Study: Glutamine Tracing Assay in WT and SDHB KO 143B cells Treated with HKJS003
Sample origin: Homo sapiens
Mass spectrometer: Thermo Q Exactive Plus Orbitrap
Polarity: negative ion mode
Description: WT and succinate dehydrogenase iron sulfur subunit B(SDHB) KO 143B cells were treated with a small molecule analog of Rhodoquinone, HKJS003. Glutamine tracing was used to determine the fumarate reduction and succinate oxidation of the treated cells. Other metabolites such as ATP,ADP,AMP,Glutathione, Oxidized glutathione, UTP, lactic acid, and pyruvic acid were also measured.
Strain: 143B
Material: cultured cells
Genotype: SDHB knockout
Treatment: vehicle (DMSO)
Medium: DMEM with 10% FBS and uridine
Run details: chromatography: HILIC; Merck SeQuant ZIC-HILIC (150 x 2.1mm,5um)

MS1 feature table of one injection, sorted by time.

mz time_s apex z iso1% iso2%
105.045 12 3.7e5 - - -
136.051 12 2.8e5 - - -
94.003 12 1.0e5 - - -
117.019 12 6.8e4 - - -
76.003 15 8.5e4 - - -
105.045 27 3.7e5 - - -
136.051 27 2.9e5 - - -
158.046 27 8.4e4 - - -
146.054 27 7.6e4 - - -
204.089 27 7.6e4 - - -
156.056 27 7.2e4 - - -
117.019 27 7.0e4 - - -
191.057 27 6.8e4 - - -
174.078 27 6.6e4 - - -
89.013 27 6.2e4 - - -
148.062 27 5.9e4 - - -
188.057 27 5.7e4 - - -
239.105 27 5.5e4 - - -
159.030 27 5.4e4 - - -
158.035 27 5.1e4 - - -
151.062 27 5.1e4 - - -
149.054 27 4.8e4 - - -
129.091 30 4.1e5 - - -
121.028 33 2.8e5 - - -
153.030 34 5.7e4 - - -
115.075 36 3.5e5 - - -
136.051 36 2.6e5 - - -
214.073 36 6.4e4 - - -
228.089 36 6.3e4 - - -
188.057 36 5.5e4 - - -
169.051 36 5.5e4 - - -
76.969 40 3.9e5 - - -
129.091 42 3.9e5 - - -
115.039 42 3.2e5 - - -
76.003 42 7.7e4 - - -
115.014 42 5.7e4 - - -
76.969 46 3.6e5 - - -
76.003 47 2.0e5 - - -
138.030 47 9.9e4 - - -
76.987 47 9.5e4 - - -
225.089 47 9.2e4 - - -
201.078 47 7.4e4 - - -
228.089 47 7.3e4 - - -
110.043 47 7.2e4 - - -
214.073 47 6.7e4 - - -
237.089 47 6.5e4 1 24 -
200.057 47 6.5e4 - - -
117.018 47 6.4e4 - - -
151.062 47 6.3e4 - - -
149.035 47 5.4e4 - - -
229.084 47 5.1e4 - - -
243.100 47 5.0e4 - - -
146.965 50 4.1e5 - - -
115.075 50 3.9e5 - - -
129.091 52 3.8e5 - - -
174.078 52 7.2e4 - - -
121.028 53 2.6e5 - - -
136.051 53 2.1e5 - - -
94.003 61 6.5e4 - - -
135.019 61 5.5e4 - - -
136.051 62 2.4e5 - - -
190.073 62 7.1e4 - - -
161.082 62 7.0e4 - - -
135.030 62 6.8e4 - - -
178.061 62 5.0e4 - - -
156.056 64 6.7e4 - - -
89.013 64 6.7e4 - - -
201.078 64 6.5e4 - - -
174.067 64 5.5e4 - - -
211.073 64 5.0e4 - - -
228.089 65 6.1e4 - - -
203.093 65 5.4e4 - - -
196.062 65 5.2e4 - - -
255.101 65 4.8e4 - - -
115.075 66 3.8e5 - - -
136.051 74 2.2e5 - - -
115.039 78 3.2e5 - - -
121.028 78 2.8e5 1 11 -
101.060 78 2.7e5 - - -
76.003 78 7.8e4 - - -
115.075 80 4.0e5 1 8 -
84.008 80 2.5e5 - - -
75.007 90 4.1e5 - - -
84.008 90 2.5e5 - - -
76.003 90 1.2e5 - - -
94.003 90 6.8e4 - - -
158.046 90 6.4e4 - - -
209.949 93 5.3e4 - - -
115.039 94 3.4e5 - - -
243.899 96 1.2e5 - - -
244.897 96 7.0e4 - - -
143.915 96 6.0e4 - - -
115.075 99 3.8e5 - - -
120.019 105 6.1e4 - - -
146.054 105 5.2e4 - - -
325.168 110 5.3e4 2 57 -
84.008 112 2.6e5 - - -
745.504 112 2.6e5 - - -
793.504 112 1.6e5 1 55 -
865.505 112 1.3e5 1 68 -
769.504 112 5.9e4 - - -
273.128 112 1.6e5 2 28 -
465.305 113 2.8e5 1 32 -
719.488 113 1.5e5 - - -
771.520 113 1.4e5 1 64 -
795.518 113 9.8e4 - - -
791.488 113 7.9e4 - - -
325.167 114 7.8e4 - - -
786.531 115 3.4e5 1 50 -
707.525 115 1.9e5 1 40 -
834.530 115 1.8e5 - - -
721.504 115 1.3e5 - - -
810.531 115 7.7e4 - - -
812.547 115 7.4e4 - - -
321.211 115 7.4e4 - - -
808.513 115 6.8e4 - - -
832.515 115 5.3e4 - - -
489.278 115 1.8e5 1 30 -
379.754 115 9.8e4 2 52 -
337.206 115 8.4e4 1 28 -
332.676 115 6.6e4 - - -
381.232 115 6.4e4 1 23 -
788.549 116 4.0e5 1 43 -
764.525 116 3.5e5 1 49 -
760.516 116 3.4e5 1 56 32
748.526 116 3.3e5 1 57 -
309.175 116 2.7e5 1 14 14
746.513 116 2.6e5 - - -
835.535 116 2.5e5 1 75 -
766.538 116 2.2e5 1 45 -
393.769 116 1.7e5 2 37 -
365.343 116 1.6e5 1 25 -
857.520 116 1.6e5 1 44 -
311.296 116 1.5e5 1 29 -
833.520 116 1.5e5 - - -
859.534 116 1.2e5 - - -
720.496 116 9.6e4 - - -
911.566 116 9.2e4 - - -
838.561 116 8.1e4 - - -
758.500 116 7.9e4 - - -
732.484 116 7.1e4 - - -
367.358 116 6.9e4 1 32 -
339.327 116 5.8e4 1 20 -
416.761 116 5.7e4 2 38 -
307.195 116 5.6e4 - - -
311.188 116 5.2e4 - - -
353.201 116 1.6e5 1 19 -
390.269 116 1.4e5 1 23 -
392.762 116 1.2e5 2 39 -
337.312 116 5.0e4 - - -
388.253 118 3.8e5 1 27 -
722.515 118 3.2e5 1 50 18
742.541 118 2.0e5 - - -
750.546 118 1.3e5 1 59 -
738.510 118 1.2e5 1 41 -
315.137 118 1.1e5 - - -
397.227 118 7.8e4 - - -
740.526 118 7.8e4 - - -
279.164 118 7.6e4 - - -
305.249 118 6.7e4 - - -
250.145 118 6.3e4 - - -
325.168 118 5.9e4 - - -
295.265 118 5.3e4 - - -
311.154 118 5.3e4 - - -
360.222 118 5.1e4 - - -
126.030 118 4.8e4 - - -
269.249 118 3.2e5 1 21 -
283.111 118 2.3e5 1 13 -
309.280 118 1.6e5 1 23 -
299.149 118 1.4e5 1 22 -
362.238 118 1.1e5 - - -
386.237 118 8.2e4 - - -
688.493 118 6.2e4 - - -
356.263 118 5.5e4 - - -
299.159 118 5.1e4 - - -
892.573 119 1.7e5 - - -
76.003 119 1.6e5 - - -
854.592 119 1.4e5 - - -
328.232 119 1.2e5 1 28 -
714.510 119 1.1e5 1 46 -
255.088 119 1.0e5 2 40 -
299.259 119 9.4e4 - - -
511.306 119 9.4e4 1 23 -
255.247 119 8.3e4 - - -
555.274 119 7.1e4 1 50 -
255.247 119 6.5e4 - - -
410.238 119 6.0e4 - - -
509.289 119 3.4e5 1 29 -
257.240 119 2.8e5 1 8 -
279.233 119 2.4e5 1 22 -
267.233 119 1.7e5 1 16 -
303.233 119 9.9e4 - - -
255.222 119 6.0e4 - - -
508.474 119 5.4e4 - - -
868.572 121 3.4e5 1 50 -
842.557 121 2.9e5 1 52 -
271.228 121 2.1e5 - - -
870.587 121 2.0e5 1 48 -
866.557 121 1.9e5 1 49 -
894.587 121 1.3e5 1 48 -
239.060 121 9.4e4 - - -
327.233 121 6.6e4 - - -
671.467 121 3.5e5 - - -
483.274 121 1.3e5 1 24 -
534.490 121 1.3e5 1 34 -
251.096 121 1.1e5 - - -
269.132 121 9.8e4 - - -
344.325 121 9.5e4 1 24 -
599.502 121 6.8e4 1 44 -
267.270 121 6.7e4 - - -
307.265 121 4.9e4 - - -
828.578 122 2.4e5 1 46 -
536.506 122 2.3e5 1 37 -
830.593 122 2.3e5 1 51 -
239.238 122 2.0e5 1 21 -
297.244 122 1.4e5 1 24 -
816.541 122 1.4e5 1 44 -
697.483 122 1.3e5 1 54 -
852.578 122 1.3e5 1 46 -
795.553 122 1.2e5 1 74 -
249.154 122 1.2e5 - - -
249.078 122 1.1e5 2 39 -
823.583 122 1.1e5 - - -
832.572 122 1.0e5 1 60 -
716.525 122 9.7e4 - - -
826.561 122 9.5e4 - - -
893.577 122 9.2e4 - - -
239.202 122 8.9e4 - - -
791.527 122 8.7e4 - - -
223.028 122 8.2e4 - - -
388.156 122 7.8e4 - - -
725.513 122 7.1e4 - - -
283.147 122 4.9e4 - - -
90.952 122 4.9e4 - - -
277.145 122 3.0e5 1 21 -
341.306 122 2.2e5 1 22 -
225.186 122 1.5e5 1 11 -
490.306 122 9.3e4 - - -
657.487 122 7.7e4 - - -
643.435 122 7.0e4 - - -
343.322 123 3.4e5 - - -
252.074 123 2.2e5 - - -
766.526 123 1.7e5 1 51 -
802.562 123 1.5e5 1 44 -
840.541 123 9.8e4 - - -
743.545 123 7.9e4 - - -
856.608 123 7.6e4 - - -
473.306 123 7.4e4 - - -
738.492 123 7.4e4 - - -
88.062 123 5.8e4 - - -
94.067 123 5.6e4 - - -
249.084 123 5.2e4 - - -
187.097 123 4.9e4 - - -
672.471 124 1.7e5 - - -
617.420 124 5.6e4 - - -
353.049 125 3.8e5 1 21 -
804.578 125 3.7e5 1 49 -
645.451 125 2.9e5 1 40 22
489.302 125 2.7e5 - - -
241.072 125 2.5e5 2 22 -
699.498 125 2.3e5 1 53 -
790.524 125 2.3e5 - - -
776.546 125 2.0e5 1 50 -
674.486 125 1.5e5 1 53 19
233.155 125 1.4e5 1 21 -
806.556 125 1.3e5 1 52 -
190.073 125 9.9e4 - - -
200.173 125 9.4e4 - - -
631.472 125 7.9e4 - - -
91.176 125 7.4e4 - - -
824.584 125 7.1e4 - - -
872.601 125 6.9e4 - - -
234.064 125 6.4e4 - - -
758.570 125 5.0e4 - - -
417.338 125 6.9e4 1 25 -
93.008 126 2.4e5 - - -
76.003 126 2.4e5 - - -
198.078 126 2.2e5 - - -
108.019 126 2.1e5 - - -
172.062 126 1.9e5 - - -
173.046 126 1.8e5 - - -
187.062 126 1.6e5 - - -
202.073 126 1.6e5 - - -
244.138 126 1.4e5 - - -
210.078 126 1.4e5 - - -
225.089 126 1.2e5 - - -
117.019 126 1.1e5 - - -
184.062 126 1.1e5 - - -
152.046 126 1.1e5 - - -
138.030 126 1.0e5 - - -
139.050 126 8.6e4 - - -
135.067 126 8.5e4 - - -
228.089 126 7.5e4 - - -
110.043 126 7.3e4 - - -
230.105 126 6.9e4 - - -
178.061 126 6.3e4 - - -
239.105 126 5.7e4 - - -
197.154 126 5.6e4 - - -
252.100 126 5.2e4 - - -
251.106 126 5.2e4 - - -
72.008 126 5.1e4 - - -
673.482 127 3.7e5 - - -
269.140 127 3.1e5 1 14 -
398.266 127 5.0e4 - - -
689.475 127 4.9e4 1 58 -
134.894 128 1.8e5 - - -
219.175 128 1.2e5 - - -
211.134 128 8.3e4 - - -
808.600 128 7.3e4 - - -
136.891 128 7.1e4 - - -
207.139 128 6.0e4 - - -
834.586 128 5.7e4 - - -
762.549 128 5.5e4 - - -
528.274 128 6.2e4 1 38 -
221.082 128 5.4e4 - - -
365.118 129 9.9e4 1 16 -
492.347 129 7.2e4 - - -
180.033 129 5.0e4 - - -
524.300 129 3.7e5 1 26 4
619.290 129 1.1e5 1 30 -
253.145 129 9.5e4 1 13 -
614.456 129 8.7e4 1 51 -
642.488 129 4.9e4 1 61 -
761.547 131 1.7e5 - - -
832.608 131 1.5e5 - - -
236.078 131 1.3e5 - - -
188.111 131 1.1e5 - - -
477.344 131 7.1e4 1 22 -
158.046 131 6.8e4 - - -
621.305 131 5.9e4 1 28 -
209.154 131 5.4e4 - - -
685.518 131 7.1e4 1 52 -
462.300 131 5.4e4 - - -
464.315 132 1.7e5 1 32 -
735.531 132 1.1e5 - - -
329.191 132 9.3e4 1 20 -
255.228 132 8.9e4 - - -
500.279 132 7.9e4 1 22 -
419.258 132 7.3e4 - - -
752.548 132 5.3e4 - - -
747.567 132 5.1e4 - - -
270.117 132 4.9e4 - - -
480.310 132 2.9e5 1 29 -
496.269 132 7.9e4 1 25 -
494.253 132 5.4e4 - - -
478.294 134 3.0e5 1 23 -
616.472 134 2.5e5 1 40 -
74.005 134 2.3e5 - - -
436.284 134 2.1e5 1 25 -
571.290 134 1.3e5 1 24 11
155.107 134 1.3e5 - - -
849.604 134 1.1e5 - - -
78.958 134 8.9e4 - - -
833.612 134 8.2e4 - - -
173.118 134 6.2e4 - - -
200.094 134 6.1e4 - - -
437.268 134 2.0e5 1 24 -
433.017 134 9.3e4 1 30 -
498.290 134 6.3e4 1 30 -
331.143 134 5.5e4 - - -
117.033 135 4.0e5 - - -
171.059 135 2.6e5 - - -
568.363 135 2.1e5 1 46 -
193.048 135 2.0e5 - - -
158.060 135 1.6e5 - - -
165.040 135 1.4e5 - - -
355.074 135 1.2e5 - - -
270.026 135 9.9e4 - - -
423.289 135 8.8e4 - - -
834.623 135 8.4e4 - - -
212.094 135 6.4e4 - - -
610.373 135 6.1e4 1 33 -
570.344 135 6.0e4 - - -
156.056 135 5.8e4 - - -
237.089 135 5.1e4 - - -
71.990 135 5.1e4 - - -
174.067 135 5.0e4 - - -
117.928 135 5.0e4 - - -
570.379 135 3.0e5 1 28 -
417.074 135 1.1e5 - - -
463.284 135 4.9e4 - - -
435.252 136 3.8e5 1 23 -
114.037 136 2.1e5 - - -
452.279 136 1.4e5 1 23 -
566.347 136 1.3e5 1 37 -
744.555 136 8.6e4 - - -
659.503 136 8.2e4 - - -
604.327 136 7.8e4 1 34 -
159.102 136 7.3e4 - - -
144.110 136 7.2e4 - - -
496.342 136 7.1e4 - - -
223.134 136 5.5e4 - - -
277.018 137 2.2e5 1 16 -
540.332 137 2.1e5 1 34 -
421.273 137 8.2e4 - - -
580.327 137 6.9e4 1 25 -
494.326 138 1.5e5 1 28 -
418.069 138 6.1e4 1 22 -
554.311 138 1.6e5 1 26 -
407.221 138 7.6e4 - - -
